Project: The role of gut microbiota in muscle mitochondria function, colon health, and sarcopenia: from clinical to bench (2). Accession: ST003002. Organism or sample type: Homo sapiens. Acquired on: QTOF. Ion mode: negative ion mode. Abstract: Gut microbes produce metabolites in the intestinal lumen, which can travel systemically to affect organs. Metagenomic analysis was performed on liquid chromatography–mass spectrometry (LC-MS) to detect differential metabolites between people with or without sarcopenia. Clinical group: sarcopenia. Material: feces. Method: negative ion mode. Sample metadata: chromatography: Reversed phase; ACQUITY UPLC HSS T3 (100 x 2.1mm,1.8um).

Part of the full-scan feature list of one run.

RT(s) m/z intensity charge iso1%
515 523.361 2.4e2 - -
516 225.926 9.7e2 - -
516 460.281 5.9e2 - -
516 493.292 3.5e2 - -
516 479.245 3.1e2 - -
517 219.845 5.8e2 - -
517 529.866 4.0e2 - -
517 415.280 8.1e2 - -
517 537.322 3.6e2 - -
518 201.025 5.3e2 - -
518 514.337 1.1e3 1 35
518 435.249 6.1e2 - -
519 495.367 7.5e2 - -
519 195.932 5.1e2 - -
519 471.322 4.8e2 - -
519 565.334 4.7e2 - -
519 770.860 3.1e2 - -
519 241.181 1.1e3 - -
519 487.317 6.7e2 - -
519 59.015 5.1e2 - -
519 498.342 3.7e2 - -
521 552.201 1.1e3 1 42
521 537.254 6.8e2 - -
521 905.559 3.2e2 - -
521 255.232 6.2e2 - -
521 313.237 4.6e2 - -
521 556.345 3.8e2 - -
522 159.939 4.2e2 - -
522 243.790 4.1e2 - -
522 555.333 3.5e2 - -
524 245.894 1.1e3 - -
524 210.949 4.3e2 - -
524 101.002 4.3e2 - -
524 373.273 6.0e2 - -
524 198.907 3.0e2 - -
524 172.883 2.9e2 - -
525 479.336 4.2e2 - -
525 114.949 3.4e2 - -
525 500.912 3.3e2 - -
526 323.222 3.9e2 - -
526 271.227 5.4e2 - -
526 554.342 4.5e2 - -
526 551.303 4.5e2 - -
526 557.319 3.4e2 - -
526 213.186 3.0e2 - -
526 279.232 3.0e2 - -
527 141.017 9.1e2 - -
527 531.367 5.0e2 - -
527 481.260 3.6e2 - -
528 467.246 9.0e2 1 39
528 513.326 3.7e2 - -
528 200.173 2.4e2 - -
528 495.367 4.5e2 - -
529 270.974 2.6e2 - -
529 243.790 3.2e2 - -
530 201.906 4.7e2 - -
530 160.936 3.5e2 - -
531 247.170 4.4e2 - -
531 257.819 3.4e2 - -
532 448.282 1.1e3 1 27
532 373.274 7.1e2 - -
532 119.947 4.2e2 - -
533 313.237 1.1e3 - -
534 199.902 4.2e2 - -
534 436.282 4.8e2 - -
534 404.170 4.6e2 - -
535 341.175 7.8e2 - -
535 102.923 3.4e2 - -
535 456.249 4.2e2 - -
535 255.821 2.7e2 - -
536 143.990 3.0e2 - -
536 770.860 2.8e2 - -
536 355.263 3.8e2 - -
537 82.954 4.7e2 - -
537 204.971 3.9e2 - -
538 243.790 3.3e2 - -
538 119.947 2.6e2 - -
538 478.292 9.7e2 - -
540 219.844 2.5e2 - -
540 365.267 4.8e2 - -
540 243.195 4.3e2 - -
540 383.279 3.3e2 - -
541 531.367 9.0e2 - -
541 536.206 6.6e2 - -
542 521.257 3.7e2 - -
542 556.346 4.2e2 - -
542 258.216 3.1e2 - -
543 212.911 3.4e2 - -
544 466.297 4.2e2 - -
544 269.212 1.2e3 - -
544 983.990 3.1e2 - -
545 255.196 6.0e2 - -
546 429.296 7.2e2 - -
547 500.912 3.7e2 - -
548 411.265 4.7e2 - -
548 457.292 3.9e2 - -
548 460.265 3.6e2 - -
549 211.171 3.5e2 - -
550 539.340 4.0e2 - -
550 119.947 3.9e2 - -
550 291.196 3.9e2 - -
551 241.793 3.7e2 - -
552 535.308 2.9e2 - -
552 429.295 4.6e2 - -
553 160.936 3.3e2 - -
553 770.860 2.9e2 - -
554 365.269 6.8e2 - -
554 466.294 5.3e2 - -
554 297.243 8.3e2 - -
554 269.211 5.2e2 - -
555 471.277 6.0e2 - -
556 433.248 7.5e2 - -
556 313.237 5.0e2 - -
556 557.198 3.8e2 - -
556 773.567 1.3e3 1 64
556 137.892 1.3e3 - -
556 435.310 1.1e3 1 29
556 473.219 9.6e2 - -
556 515.207 4.0e2 - -
556 435.245 3.3e2 - -
557 538.127 4.2e2 - -
557 536.130 3.8e2 - -
557 457.292 7.1e2 - -
558 507.366 3.5e2 - -
558 138.891 3.1e2 - -
560 431.315 3.5e2 - -
561 568.359 8.4e2 1 39
561 571.334 8.7e2 - -
561 626.274 5.2e2 - -
561 227.202 2.5e2 - -
562 485.325 8.5e2 1 38
562 544.315 4.4e2 - -
562 548.321 5.2e2 - -
563 269.211 5.3e2 - -
563 585.251 3.4e2 - -
564 160.936 2.8e2 - -
564 531.366 5.3e2 - -
564 433.294 4.3e2 - -
564 507.321 3.5e2 - -
566 59.015 5.4e2 - -
566 201.803 2.9e2 - -
568 770.861 3.1e2 - -
568 213.186 1.2e3 - -
568 786.838 2.2e2 - -
569 197.906 3.4e2 - -
569 160.935 2.8e2 - -
570 119.947 3.5e2 - -
570 164.837 3.2e2 - -
571 209.949 8.7e2 - -
571 201.025 2.8e2 - -
571 138.019 2.7e2 - -
572 211.170 5.0e2 - -
572 249.962 2.5e2 - -
573 237.185 3.4e2 - -
573 284.146 5.2e2 - -
574 526.373 6.0e2 - -
574 101.002 4.3e2 - -
574 499.355 4.2e2 - -
574 281.172 8.1e2 - -
575 226.977 3.6e2 - -
576 295.227 1.0e3 - -
576 500.912 3.9e2 - -
576 257.211 5.0e2 - -
576 612.893 2.7e2 - -
579 227.201 4.3e2 - -
579 255.791 2.7e2 - -
579 201.906 5.5e2 - -
580 535.308 1.3e3 1 38
580 271.227 1.1e3 - -
580 253.794 5.5e2 - -
580 983.989 3.4e2 - -
582 234.819 7.2e2 - -
583 461.270 5.5e2 - -
583 435.247 4.8e2 - -
583 433.247 6.9e2 - -
583 414.266 6.4e2 - -
583 342.263 3.8e2 - -
584 199.850 6.3e2 - -
584 537.320 3.6e2 - -
584 457.292 5.4e2 - -
584 481.350 3.9e2 - -
584 218.852 3.8e2 - -
584 311.167 3.4e2 - -
585 536.130 2.7e2 - -
585 217.853 6.8e2 - -
585 575.140 6.6e2 1 53
585 82.954 3.9e2 - -
586 515.206 5.1e2 - -
586 214.859 4.8e2 - -
586 216.880 4.2e2 - -
586 405.260 3.9e2 - -
586 218.876 3.0e2 - -
586 212.910 5.8e2 - -
586 83.931 3.5e2 - -
587 463.180 7.2e2 - -
587 138.890 4.1e2 - -
587 209.948 4.1e2 - -
588 271.226 3.5e2 - -
589 199.804 7.6e2 - -
589 365.268 3.2e2 - -
590 197.963 6.3e2 - -
590 227.201 4.0e2 - -
591 97.932 6.8e2 - -
591 255.791 4.8e2 - -
591 983.989 3.2e2 - -
591 141.017 2.7e2 - -
591 384.236 9.0e2 - -
591 381.260 6.7e2 - -
591 174.967 2.8e2 - -
592 253.793 5.6e2 - -
592 103.977 8.2e2 - -
593 234.819 9.6e2 - -
595 323.235 8.4e2 - -
595 347.280 8.3e2 - -
595 433.295 4.5e2 - -
595 455.276 4.0e2 - -
595 612.894 2.6e2 - -
596 458.250 8.9e2 1 30
598 591.316 4.8e2 - -
598 101.925 4.4e2 - -
599 154.868 4.0e2 - -
599 254.792 2.6e2 - -
599 146.966 1.1e3 - -
599 980.011 4.0e2 - -
599 295.188 3.5e2 - -
600 389.268 3.5e2 - -
600 162.839 6.5e2 - -
600 59.015 3.8e2 - -
601 265.147 6.6e2 - -
601 227.201 5.2e2 - -
601 499.307 2.8e2 - -
602 433.329 3.1e2 - -
602 293.248 4.6e2 - -
602 256.845 3.1e2 - -
602 174.967 2.7e2 - -
603 249.963 3.4e2 - -
604 612.893 3.3e2 - -
605 433.217 2.9e2 - -
605 382.220 1.1e3 - -
605 379.245 7.6e2 - -
605 199.850 3.0e2 - -
606 355.201 3.4e2 - -
606 209.948 2.9e2 - -
609 201.906 5.9e2 - -
610 271.227 6.4e2 - -
610 983.989 3.0e2 - -
615 253.793 1.3e3 - -
615 464.313 4.2e2 - -
615 172.843 3.8e2 - -
615 254.794 3.3e2 - -
615 101.925 3.2e2 - -
616 255.791 9.1e2 - -
616 371.258 8.8e2 - -
619 174.966 3.3e2 - -
620 983.988 3.8e2 - -
620 154.944 3.8e2 - -
622 114.990 3.2e2 - -
623 539.339 4.2e2 - -
623 466.281 4.1e2 - -
624 403.284 6.1e2 - -
625 301.216 6.7e2 - -
627 114.990 3.7e2 - -
627 955.967 3.9e2 - -
628 101.925 3.4e2 - -
628 216.853 1.0e3 - -
630 217.854 2.8e2 - -
631 337.251 4.8e2 - -
632 138.890 2.9e2 - -
633 373.273 5.7e2 - -
634 235.820 2.9e2 - -
635 283.263 1.1e3 - -
636 786.837 2.9e2 - -
636 156.944 4.3e2 - -
637 469.910 2.5e2 - -
645 249.963 4.1e2 - -
646 599.365 7.0e2 - -
646 786.838 2.6e2 - -
648 101.924 2.5e2 - -
648 159.919 3.4e2 - -
649 114.990 2.6e2 - -
650 311.167 1.1e3 - -
651 160.938 2.8e2 - -
653 255.791 5.5e2 - -
655 155.865 6.0e2 - -
656 114.990 3.4e2 - -
657 199.850 5.1e2 - -
657 195.811 2.9e2 - -
657 162.914 9.1e2 - -
657 156.944 7.9e2 - -
657 113.926 5.1e2 - -
658 341.142 5.7e2 - -
658 159.919 4.6e2 - -
658 160.939 3.8e2 - -
659 236.816 5.5e2 - -
661 481.297 6.2e2 - -
662 83.931 3.1e2 - -
662 279.232 7.8e2 - -
662 138.890 5.2e2 - -
662 84.939 5.1e2 - -
663 365.245 9.5e2 - -
663 367.241 3.4e2 - -
665 241.216 1.2e3 - -
665 258.863 6.2e2 - -
668 255.791 2.6e2 - -
672 325.183 1.0e3 - -
673 114.989 3.2e2 - -
674 255.791 3.1e2 - -
674 983.989 3.6e2 - -
675 469.912 2.6e2 - -
680 786.839 3.2e2 - -
680 79.958 2.5e2 - -
683 339.199 5.5e2 - -
683 467.312 2.4e2 - -
685 60.988 5.3e2 - -
686 146.966 4.3e2 - -
686 469.911 2.7e2 - -
687 235.820 3.3e2 - -
687 155.865 2.7e2 - -
687 113.925 3.0e2 - -
688 153.869 4.4e2 - -
688 770.860 4.4e2 - -
688 216.853 3.4e2 - -
690 249.963 4.3e2 - -
690 174.967 3.6e2 - -
691 114.990 3.6e2 - -
692 955.968 2.4e2 - -
693 97.931 3.6e2 - -
693 79.958 3.2e2 - -
693 156.944 5.7e2 - -
694 137.892 1.0e3 - -
694 355.157 6.1e2 - -
694 159.919 3.3e2 - -
694 154.944 4.7e2 - -
694 84.939 4.1e2 - -
694 138.890 3.6e2 - -
697 160.938 3.7e2 - -
698 325.183 3.7e2 - -
698 467.315 3.2e2 - -
699 955.965 2.7e2 - -
700 1036.991 6.5e2 - -
700 364.938 7.2e2 - -
701 226.978 7.0e2 - -
701 612.893 4.3e2 - -
702 114.990 3.0e2 - -
702 258.863 2.7e2 - -
702 103.977 3.3e2 - -
704 786.838 3.4e2 - -
705 284.931 6.6e2 - -
706 529.866 6.4e2 - -
706 268.953 1.0e3 - -
706 84.939 3.9e2 - -
708 983.988 2.5e2 - -
708 114.990 3.8e2 - -
710 174.967 3.3e2 - -
711 393.276 3.2e2 - -
712 634.888 5.7e2 - -
713 514.891 1.0e3 - -
713 469.911 3.3e2 - -
713 650.865 5.9e2 - -
714 520.908 9.6e2 - -
714 339.199 2.5e2 - -
716 500.912 4.6e2 - -
717 499.915 6.3e2 - -
718 363.941 9.8e2 - -
718 270.252 4.9e2 - -
718 656.882 3.0e2 - -
719 110.984 9.7e2 - -
720 393.892 1.3e3 - -
722 190.944 2.8e2 - -
722 955.966 3.0e2 - -
723 307.263 3.1e2 - -
724 204.970 5.6e2 - -
724 243.916 4.7e2 - -
724 174.967 3.1e2 - -
724 103.977 1.0e3 - -
724 201.906 9.6e2 - -
724 197.962 9.6e2 - -
724 119.947 7.4e2 - -
724 156.944 7.0e2 - -
724 97.931 6.1e2 - -
724 485.281 5.4e2 - -
726 101.002 1.3e3 - -
726 138.019 6.2e2 - -
726 515.256 5.2e2 - -
726 467.276 5.1e2 - -
726 358.994 3.6e2 - -
726 433.253 1.0e3 - -
726 281.248 7.6e2 - -
726 431.351 7.6e2 - -
726 363.250 4.8e2 - -
727 241.216 2.9e2 - -
727 381.008 1.3e3 - -
727 255.231 8.7e2 - -
728 523.018 5.3e2 - -
728 346.010 1.1e3 - -
728 201.957 9.6e2 - -
728 538.996 6.2e2 - -
728 254.997 4.2e2 - -
729 157.035 1.4e3 - -
729 599.005 9.4e2 - -
